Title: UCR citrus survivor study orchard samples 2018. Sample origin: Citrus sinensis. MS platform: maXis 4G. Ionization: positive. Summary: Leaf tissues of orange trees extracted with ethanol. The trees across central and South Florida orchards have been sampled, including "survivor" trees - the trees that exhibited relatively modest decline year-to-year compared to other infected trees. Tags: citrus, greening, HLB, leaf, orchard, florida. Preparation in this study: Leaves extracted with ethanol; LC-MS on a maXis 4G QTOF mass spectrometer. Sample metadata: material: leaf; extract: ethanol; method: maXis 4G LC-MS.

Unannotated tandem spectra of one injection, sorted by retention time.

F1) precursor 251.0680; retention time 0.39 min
251.0656 999
186.0217 798
204.0359 373
219.0491 181
158.0270 162
126.0564 118
85.0310 109
93.0575 106
225.0358 95
112.0207 94
84.0818 92
188.0254 92
175.0583 89
176.0647 89
146.0587 85
114.0198 83
147.1152 83
190.9870 82
187.0262 79
87.0425 67
125.0352 63
168.0006 63
239.0812 62
163.0469 60
177.0432 60
188.0540 60
128.0340 59
145.0564 56

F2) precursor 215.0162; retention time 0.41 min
215.0158 999
179.0431 119
176.0430 116
170.0398 109
213.0569 99
143.0796 87
124.0835 80
193.0579 75
161.0353 71
198.0027 65
128.0737 61
196.9910 61
104.0089 55
161.0509 55
177.0256 55
130.0643 54
97.0255 52
128.0201 52
111.0428 51
113.0120 51
116.0052 51
152.0288 51
149.9902 49
199.0438 49
198.0722 48
124.0380 46
126.0651 46
143.0204 46

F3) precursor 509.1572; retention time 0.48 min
281.0790 999
251.0678 430
289.0891 211
177.0544 204
299.0866 200
268.1011 192
136.0611 181
282.0848 149
259.0974 123
182.0818 93
252.0732 93
260.1025 77
269.0757 71
261.1026 65
229.0851 60
265.0803 57
327.1607 48
166.0865 48
243.0512 43
145.0268 41
290.0972 37
267.1038 36
275.1170 36
273.0975 35
245.1161 32
242.1013 31
127.0400 30
322.1093 29

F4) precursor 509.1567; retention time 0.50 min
281.0786 999
251.0689 553
289.0894 344
136.0599 222
299.0919 205
268.1035 180
177.0526 136
260.0980 125
282.0826 121
269.0795 119
259.0996 98
229.0902 80
252.0747 77
287.0731 70
265.0887 69
283.0883 51
300.0862 44
203.0515 41
290.0870 40
311.1129 39
127.0378 37
253.0659 34
191.1209 34
178.0635 32
287.1116 31
145.0283 30
243.0486 29
273.0806 29

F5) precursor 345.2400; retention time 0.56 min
81.0309 999
243.1728 917
116.0703 824
125.0553 609
345.2360 500
107.0842 320
229.0858 293
165.0529 238
327.1571 235
147.0484 233
84.0831 199
161.1343 167
158.0879 162
166.0571 162
227.0909 158
183.0997 153
152.9498 148
203.1777 145
163.1497 141
230.0891 136
136.0623 131
227.0669 131
184.0602 129
120.0783 124
249.0861 124
255.0992 124
168.0530 121
115.9780 119

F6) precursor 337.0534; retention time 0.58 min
337.0546 999
147.0432 125
203.1776 121
335.1321 115
201.0932 93
231.0634 78
116.0728 77
163.1440 76
291.0449 68
335.0729 60
141.0277 54
335.1765 52
229.0822 50
319.0341 48
141.0541 47
175.9838 44
176.1299 44
160.0736 42
180.1481 42
228.9821 41
127.0388 40
150.0908 40
174.0576 39
170.0411 38
310.0990 38
121.1005 37
234.0387 37
119.0813 36

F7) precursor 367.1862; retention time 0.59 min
367.1874 999
160.0762 258
175.1176 90
275.0228 86
177.0549 84
201.0949 82
365.1032 60
206.0435 55
234.9876 54
161.0801 46
202.1028 40
127.0369 39
319.1112 39
145.0535 32
176.9993 32
322.1266 32
145.0198 30
321.0232 27
162.0813 27
105.0155 25
205.1355 25
246.0831 25
229.1208 22
236.9814 22
347.0103 22
227.0410 21
181.0504 21
101.0608 20

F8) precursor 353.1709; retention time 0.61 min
353.1723 999
160.0751 841
148.0767 329
322.1292 320
310.1297 213
161.0797 108
351.1727 74
191.1180 59
120.0807 50
185.0108 47
351.0873 36
136.0741 34
202.0841 31
351.0667 31
349.0627 31
173.0812 30
127.0404 30
149.0774 29
132.0802 28
323.1367 28
105.0157 26
337.0905 25
85.0274 25
192.8305 24
145.0286 24
175.0097 24
160.0485 23
205.0373 23

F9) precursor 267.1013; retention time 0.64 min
136.0618 999
85.0272 708
177.0539 695
145.0486 660
267.0978 613
145.0275 400
150.0544 369
120.0790 295
178.0518 295
109.0302 261
170.0131 261
197.0382 235
128.0470 204
252.0902 204
158.0785 200
87.0452 187
102.0553 161
144.0387 161
146.0338 161
157.0870 161
185.0804 161
136.0073 156
198.0220 156
203.0564 152
222.0881 152
249.0801 152
249.1373 152
105.0535 148

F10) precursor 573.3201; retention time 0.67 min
345.2399 999
349.1411 548
327.1610 517
243.1729 471
337.0557 269
259.0420 182
81.0299 165
125.0571 162
346.2436 140
350.1465 120
229.0885 99
328.1615 97
146.0621 93
259.0982 91
177.0548 76
163.1460 72
333.1176 72
338.0566 67
261.0601 65
271.0917 65
188.0697 63
105.0319 59
120.0795 58
175.0410 58
243.0649 56
183.1028 56
289.0866 54
329.1632 54

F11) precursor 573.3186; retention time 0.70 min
345.2416 999
349.1396 729
327.1606 575
243.1714 562
81.0306 346
337.0504 296
346.2493 270
229.0874 243
125.0565 236
259.0439 235
259.0906 193
261.0592 141
285.1105 137
120.0808 112
160.0775 97
347.2420 96
271.0900 95
244.1735 94
289.0857 93
230.0899 92
241.0514 92
328.1611 82
349.0806 81
145.0490 77
183.0953 77
129.0166 75
260.1004 72
297.0595 72

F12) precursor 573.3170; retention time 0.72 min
345.2408 999
349.1430 906
243.1706 578
327.1576 569
337.0549 352
259.0438 302
346.2419 273
125.0571 229
81.0305 202
166.0866 145
251.0690 133
261.0573 133
229.0854 124
259.0941 124
244.1794 109
350.1417 103
343.2216 93
239.0713 91
146.0544 87
328.1668 79
259.0746 74
260.0985 74
177.0523 72
175.1186 70
338.0560 69
271.1001 64
245.1161 63
352.1594 63

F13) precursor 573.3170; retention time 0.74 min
345.2413 999
349.1446 898
327.1606 893
243.1709 376
346.2465 362
337.0504 308
259.0447 285
229.0842 270
81.0303 230
261.0547 195
350.1528 185
125.0568 164
239.0676 155
166.0826 152
120.0796 125
191.1194 123
328.1646 123
260.0502 110
146.0604 109
272.0960 105
160.0728 101
205.0980 94
271.0959 94
259.0962 93
135.1206 82
260.0983 81
290.0916 75
167.0874 74

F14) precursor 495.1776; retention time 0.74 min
265.0827 999
267.1020 473
327.1553 439
251.0691 343
120.0811 273
229.0863 203
166.0869 195
259.0417 179
289.0912 152
266.0876 118
188.0688 102
167.0899 96
328.1642 95
203.0338 91
267.0422 89
177.0563 85
229.0520 85
261.0569 77
239.0713 75
243.0997 64
150.0905 63
271.0943 61
268.0446 59
381.1404 58
299.1108 53
259.0866 52
339.0567 51
285.1092 50

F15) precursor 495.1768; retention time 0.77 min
265.0844 999
166.0868 427
251.0668 407
267.0984 392
327.1580 387
120.0799 185
261.0578 178
328.1635 168
252.0702 148
285.1130 139
266.0913 96
271.1002 96
289.0864 82
188.0695 74
265.1576 73
259.0417 73
246.1170 68
268.0970 64
150.0877 56
260.1037 53
155.0541 52
205.1025 52
251.0394 49
241.0555 48
243.0577 48
181.0863 47
287.0742 47
167.0875 46

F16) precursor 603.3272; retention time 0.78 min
289.0901 999
345.2407 755
327.1600 702
349.1381 609
243.1714 352
259.0937 280
125.0568 250
346.2416 243
287.1105 242
365.1148 234
287.0744 197
290.0857 197
243.0496 180
147.0434 167
337.0546 164
229.0832 130
183.0977 129
338.0585 124
288.1145 123
143.0690 116
230.0877 114
271.0956 111
337.1010 109
347.2493 106
338.1054 103
344.1010 93
244.1810 87
284.0744 81

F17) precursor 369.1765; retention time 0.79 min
369.1760 999
367.1870 440
177.0541 310
163.0395 189
166.0882 122
145.0489 119
201.0940 116
160.0761 114
130.0841 93
161.0841 85
175.1177 82
263.1277 79
347.0228 76
264.0521 67
127.0420 65
160.0381 65
202.1067 63
84.0484 61
190.0775 61
259.0980 59
285.0228 57
349.1361 55
213.0581 53
266.0694 53
313.0698 52
123.1195 51
104.0313 48
293.0825 48

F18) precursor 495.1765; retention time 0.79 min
265.0827 999
267.1001 454
251.0648 393
327.1589 342
120.0799 290
166.0859 209
285.1121 200
328.1609 161
259.0437 118
266.0840 111
289.0879 98
239.0654 94
269.0805 90
265.1560 89
271.1016 88
188.0715 80
229.0861 78
297.1166 75
253.0826 70
259.0945 70
268.0984 69
252.0719 64
286.1150 64
187.0696 58
254.0941 58
191.0936 57
247.1228 56
248.1301 53

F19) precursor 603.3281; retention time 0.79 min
349.1425 999
289.0890 805
345.2396 726
287.1089 390
327.1547 382
81.0301 306
346.2442 286
243.1681 260
337.0547 257
125.0577 211
229.0845 207
328.1652 165
239.0691 154
299.0915 149
237.0683 106
245.1858 103
289.1272 103
287.0721 99
213.0545 86
147.0433 85
259.0952 83
281.0935 83
297.1093 80
243.1094 79
341.0268 79
260.0987 75
283.1495 73
245.1153 72

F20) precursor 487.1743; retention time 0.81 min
259.0956 999
229.0858 328
260.0998 157
243.1019 147
166.0859 101
245.1174 88
189.0534 65
229.0513 63
230.0903 62
217.0486 55
259.0441 52
205.0496 52
120.0801 49
227.0672 44
105.0344 28
277.0813 25
201.0572 24
175.0380 24
187.0397 23

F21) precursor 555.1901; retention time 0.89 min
289.0909 999
327.1609 633
290.0937 208
328.1639 192
243.0477 175
287.1071 157
229.0867 144
271.1015 124
287.0718 102
337.0547 73
230.0897 68
239.0708 66
259.0959 66
297.1079 65
317.0834 60
260.1045 57
285.1096 55
215.0529 54
245.1162 49
345.2386 49
286.1157 46
231.1070 44
250.0965 41
81.0694 40
203.0344 38
242.0962 37
243.1028 37
288.0864 37

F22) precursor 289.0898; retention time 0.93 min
289.0897 999
229.0859 306
243.0479 279
251.0685 210
275.0742 162
287.1128 100
230.0867 79
214.0619 70
271.0769 57
267.0045 53
230.9830 50
185.0558 50
213.0530 47
81.0714 44
269.0740 41
287.0726 40
285.0148 39
267.0399 35
266.0764 33
202.0842 30
115.0552 29
248.9919 29
215.0577 28
133.0673 24
283.0863 24
234.0592 23
178.0492 22
105.0381 21

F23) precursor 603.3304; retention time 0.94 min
289.0869 999
349.1436 993
345.2415 890
287.1115 716
327.1604 537
243.1731 489
125.0576 257
337.0572 231
287.0720 208
346.2397 195
259.0914 180
243.0445 156
281.0764 140
338.0582 133
105.0304 128
229.0875 121
350.1475 113
147.0468 95
179.0693 95
239.0738 94
244.1777 89
81.0311 83
327.1262 78
344.2293 72
188.0742 69
356.1378 69
99.0422 67
359.1292 65

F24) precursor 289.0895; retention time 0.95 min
289.0903 999
229.0847 343
243.0482 225
251.0689 179
275.0758 96
287.1035 66
98.9751 61
215.0489 58
285.0101 57
230.0893 51
266.0660 46
271.0838 43
127.0428 40
287.0780 38
277.0787 37
185.0602 35
267.0037 33
186.9892 31
212.0715 31
128.0444 30
187.0372 30
259.0941 28
130.0625 26
211.0176 26
183.0243 25
215.1449 24
175.0463 23
246.0006 23

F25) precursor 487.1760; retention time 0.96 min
259.0961 999
229.0856 285
260.1001 205
243.1016 128
229.0490 101
245.1184 69
189.0545 59
261.0572 42
217.0502 36
230.0881 33
231.0676 25
227.0712 23
213.0551 22
205.0463 21
188.0670 21

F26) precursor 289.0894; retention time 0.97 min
289.0889 999
243.0476 352
229.0852 350
251.0701 250
275.0724 128
230.0867 83
271.0807 81
287.0743 65
269.0765 54
257.0689 46
285.0177 46
244.0459 42
266.0701 38
213.0532 38
128.0686 36
175.0374 36
174.9912 35
214.0623 30
266.9979 27
125.0174 26
158.9960 25
248.0630 25
160.0421 24
213.0242 24
230.1218 23
263.1600 23
149.0608 22
226.0634 22

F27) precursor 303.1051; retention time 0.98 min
303.1024 999
290.0786 758
301.1287 674
259.0963 651
281.0781 622
229.0882 488
245.1186 386
230.0842 349
243.1023 302
105.0387 265
203.1788 265
201.0112 260
252.0586 256
173.1004 251
154.0530 246
280.8824 228
243.1728 223
181.0824 218
172.0960 195
213.0125 195
255.1046 195
172.0349 186
185.1096 186
182.0783 177
173.0187 172
140.9173 167
144.0621 167
163.0608 167

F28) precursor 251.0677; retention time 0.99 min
251.0668 999
105.0357 91
136.0594 81
178.0781 41
204.0268 23
162.0490 21
176.0852 19
187.0764 19
158.0152 18
101.0259 18
176.0588 18
195.0625 18
231.1577 18
120.0408 17
195.0831 17
182.0692 17
87.0085 16
86.0934 16
111.0063 16
117.0706 16
120.0839 16
135.1116 16
177.0560 16
211.0095 15
101.0600 15
138.0542 14
163.0534 14
229.0831 14

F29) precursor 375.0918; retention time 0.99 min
127.0399 999
163.0422 578
375.0887 447
136.0612 324
147.0444 192
373.1116 179
145.0325 131
289.0530 123
174.9697 121
337.0522 114
135.0435 107
373.1914 96
164.0431 94
152.0418 91
315.0617 85
328.1657 79
175.1215 73
105.0195 70
116.0685 68
245.0596 66
281.0411 65
287.1238 65
290.0906 65
128.0238 61
128.0466 60
194.0803 60
345.0600 60
283.9722 58

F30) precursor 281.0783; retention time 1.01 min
281.0808 999
247.0831 140
173.0454 133
85.0286 95
229.0866 95
117.0596 82
190.0469 78
105.0314 76
191.0343 72
175.0237 66
89.0212 62
129.0024 62
115.0864 61
203.0610 61
217.0674 58
98.9748 56
157.0085 56
194.9571 56
82.0935 55
123.1138 55
175.1149 55
196.9786 55
236.1341 52
130.0199 51
220.9637 51
85.0476 49
267.0888 49
162.0277 48

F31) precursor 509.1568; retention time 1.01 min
281.0783 999
251.0695 410
299.0887 234
282.0810 178
265.0826 84
269.0799 67
252.0711 62
229.0854 52
267.1015 41
260.0937 40
289.0919 38
283.0848 29
345.2434 28
311.1123 25
259.0927 24
265.1515 24
349.1511 23
151.0357 21
201.0574 20

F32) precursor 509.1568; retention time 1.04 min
281.0786 999
251.0676 576
299.0880 251
282.0819 175
269.0780 145
252.0712 99
265.0818 59
283.0818 42
265.1552 39
261.1067 38
230.0890 35
105.0353 34
259.0938 34
185.0439 30
242.0971 28
300.0911 26
225.0723 24
267.1048 23
289.0864 22
229.0907 22
139.0381 21
243.0446 21

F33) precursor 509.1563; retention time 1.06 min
281.0799 999
251.0683 390
282.0830 236
299.0883 176
269.0771 82
265.0820 65
185.0439 64
252.0773 52
229.0842 50
300.0934 46
283.0879 43
242.1010 41
260.1031 41
205.1011 34
337.0524 34
266.0836 31
345.2378 29
81.0327 26
105.0314 26
230.0891 24
287.0371 21
177.0528 21
231.0869 20

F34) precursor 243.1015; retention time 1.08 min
243.1026 999
189.0541 529
131.0486 161
201.0556 143
187.0391 126
175.0388 81
173.0591 74
215.0677 70
190.0602 52
159.0430 52
185.0609 41
213.0526 31
128.0607 30
161.0598 29
188.0443 26
212.0826 25
144.0561 22
132.0511 22
165.0695 22
183.0822 21
133.0624 21
202.0557 20
203.0685 20
174.0666 19
214.0624 18
124.0755 18
145.0638 17
176.0406 17

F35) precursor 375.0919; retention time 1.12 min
127.0394 999
163.0394 798
373.1112 136
375.0926 119
145.0496 82
289.0528 82
164.0443 74
128.0406 70
85.0272 65
147.0399 64
105.0322 47
145.0288 47
195.1228 43
135.0438 43
235.0576 38
329.1212 38
151.0383 38
117.0340 36
292.1446 32
271.0528 27
195.0629 27
116.0703 24
137.0637 22
338.2006 22
129.0403 21
259.1023 21

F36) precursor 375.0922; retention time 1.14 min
127.0386 999
163.0392 489
375.0915 116
373.1133 104
145.0291 62
128.0411 61
135.0439 59
289.0523 53
147.0444 52
136.0620 42
116.0687 41
164.0422 41
129.0475 31
145.0504 30
217.0455 28
127.0139 26
245.0637 25
169.0488 24
105.0186 22
177.0523 22
105.0344 21
213.0562 21
193.0507 20
235.0569 20

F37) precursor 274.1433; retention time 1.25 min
274.1446 999
202.0858 621
172.0740 285
256.1347 219
144.0795 181
226.0845 147
257.1325 86
144.0982 60
243.0993 52
224.1044 51
219.1467 44
105.0342 41
200.0673 38
146.0623 37
203.0843 37
216.0981 36
227.0768 36
234.0936 35
86.0977 35
120.0800 35
190.0850 34
198.0542 31
134.0597 30
225.1113 30
148.0458 30
215.0625 29
188.0729 28
130.0824 27

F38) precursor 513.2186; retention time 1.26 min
513.2194 999
177.0546 474
287.0739 230
351.1669 157
145.0281 112
205.0982 110
175.1185 107
217.0500 93
259.0954 83
188.0706 79
289.0898 61
353.0872 42
178.0589 41
293.0643 40
511.1456 39
117.0330 36
146.0591 32
158.0909 27
305.0656 27
127.0374 27
229.0836 27
288.0782 27
282.0836 24
275.0569 24
229.0471 23
511.2336 21
218.0512 21
335.0696 20

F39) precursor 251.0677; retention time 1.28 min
251.0666 999
204.0689 285
163.0376 266
186.1302 258
105.0196 216
195.0682 184
206.0834 184
129.1028 170
85.0263 157
81.0312 155
125.0939 146
175.0637 141
89.1061 133
212.1182 130
178.0850 125
187.0568 125
189.0755 123
219.0633 120
130.0503 117
136.0360 112
232.0541 112
203.0720 109
146.0585 107
86.0311 104
113.0952 104
120.0834 101
137.1020 101
203.1151 101

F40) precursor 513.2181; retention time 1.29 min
287.0734 999
205.0984 818
188.0704 753
513.2173 705
177.0543 617
217.0490 585
289.0900 376
259.0976 321
146.0603 320
511.1419 293
353.0866 261
305.0656 260
175.1177 222
145.0289 211
293.0652 209
229.0482 195
282.0822 175
511.2377 136
189.0744 127
247.0607 118
288.0759 114
335.0739 103
281.0746 98
351.1708 98
290.0925 95
245.0432 94
243.0503 83
85.0263 77

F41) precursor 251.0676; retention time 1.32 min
251.0671 999
105.0322 242
158.0591 153
204.0689 153
176.0730 129
249.1186 125
83.0156 111
175.0782 103
159.0347 99
97.0272 89
187.0803 87
205.0643 87
191.0810 85
164.0767 79
235.1096 79
76.0225 75
158.9958 73
176.0237 73
229.0972 73
87.0996 71
145.0654 71
165.0522 71
101.0242 69
120.0406 69
127.0371 67
136.1206 67
201.9692 67
137.0569 65

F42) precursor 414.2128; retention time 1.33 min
174.0767 999
414.2138 710
130.0868 338
239.1501 149
112.0751 86
396.2077 82
167.0690 70
352.2134 42
131.0911 41
175.0781 38
149.0596 35
95.0495 34
136.0612 31
308.2233 29
223.1315 27
133.0859 26
177.1262 24
85.0293 24
397.2100 22
252.1201 21
113.0592 21
121.0651 20

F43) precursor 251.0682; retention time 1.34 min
105.0355 999
123.0442 958
235.1173 929
204.0710 916
158.9968 888
195.0643 860
116.0747 680
233.0782 680
114.0282 652
186.0635 638
189.0603 624
176.8830 597
187.0561 597
142.0656 541
132.0503 513
111.0044 500
82.0326 486
123.0798 486
149.0829 486
127.0744 472
154.0851 472
199.1807 472
214.0733 472
232.9583 472
130.0652 458
133.0967 458
138.9682 458
166.0874 458

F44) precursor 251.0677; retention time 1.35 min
251.0672 999
165.0525 150
111.0079 145
234.0871 105
205.0755 97
203.0709 87
115.0566 86
159.0525 73
125.0958 69
172.0186 67
177.0528 67
147.1213 66
141.0531 65
216.0977 63
127.0396 62
138.0645 60
181.0376 60
187.0769 60
158.9908 59
218.0462 59
116.0680 57
140.9848 57
229.0644 54
85.0266 53
178.0572 53
186.0526 53
197.7832 53
86.0974 52

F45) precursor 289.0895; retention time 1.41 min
289.0888 999
230.1167 329
229.0875 281
202.0869 168
251.0667 118
236.0925 100
172.0748 82
272.1219 71
285.0132 56
243.0429 52
231.1236 50
232.1053 48
213.0374 48
200.0725 47
216.1021 43
188.0683 41
230.0894 39
84.0799 36
193.0028 34
197.0393 33
134.0605 33
267.0043 31
260.1259 30
162.0142 30
185.1326 29
211.0959 29
229.0583 29
271.0818 29

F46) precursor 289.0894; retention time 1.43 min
289.0905 999
230.1165 272
202.0866 237
272.1277 205
229.0855 175
172.0759 154
236.0910 135
251.0663 67
216.0988 67
244.1300 57
260.1252 52
243.0439 50
267.0044 48
200.0742 47
248.9910 43
144.0786 40
275.0716 36
159.0784 36
189.0752 36
177.0514 34
175.1147 34
187.0394 33
271.0814 32
285.0195 31
133.1021 30
166.0828 30
186.0903 30
147.0447 29

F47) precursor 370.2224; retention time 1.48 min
130.0860 999
370.2226 709
177.0551 142
131.0884 65
167.0682 45
145.0271 34
308.2220 27
352.2112 26
121.0639 23
149.0592 20

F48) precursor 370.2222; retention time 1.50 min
130.0858 999
370.2225 557
177.0550 474
145.0280 165
167.0690 76
117.0331 62
368.2067 49
131.0896 44
178.0566 41
124.0384 34
223.1315 33
250.0663 30
308.2212 29
146.0320 28
147.0440 27
193.0866 26
149.0591 25
105.0335 24
121.0628 22
127.0382 20

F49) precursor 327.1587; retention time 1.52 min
327.1609 999
147.0432 336
165.0546 240
239.0706 192
285.1127 190
271.0970 161
297.1100 145
241.0499 95
255.0657 78
259.0989 74
155.0854 45
253.0871 43
185.0587 41
213.0589 39
183.0810 36
272.1010 33
225.0925 32
231.0637 30
229.0491 30
105.0323 30
201.0553 30
211.0754 29
148.0480 28
203.0337 28
116.0727 28
177.0515 28
185.1640 27
227.0721 24

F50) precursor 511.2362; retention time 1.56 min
511.2377 999
281.0775 202
251.0693 85
349.1804 70
177.0533 51
264.1211 50
299.0892 35
509.1719 32
509.2493 30
282.0852 29
217.0475 28
135.1164 23
127.0425 18
293.0675 18
220.1013 17
315.1409 16
270.0801 16
245.0455 15
269.0823 15
252.0791 15
145.0458 15
259.0955 14
508.2292 14
351.1711 13
175.1120 13
265.1205 11
353.0813 11
294.0951 11

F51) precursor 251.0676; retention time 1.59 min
251.0677 999
145.0268 215
104.0350 148
91.0539 128
195.0678 126
233.0973 112
111.0074 110
192.0662 109
232.0987 109
115.1004 102
191.0774 96
93.0685 93
147.0438 87
234.0742 87
204.0765 85
115.0563 84
105.0210 80
85.0649 78
161.1024 78
117.0348 77
153.0535 77
159.0629 77
106.0377 75
145.1018 71
176.9682 69
131.0855 68
145.0567 68
185.0907 68
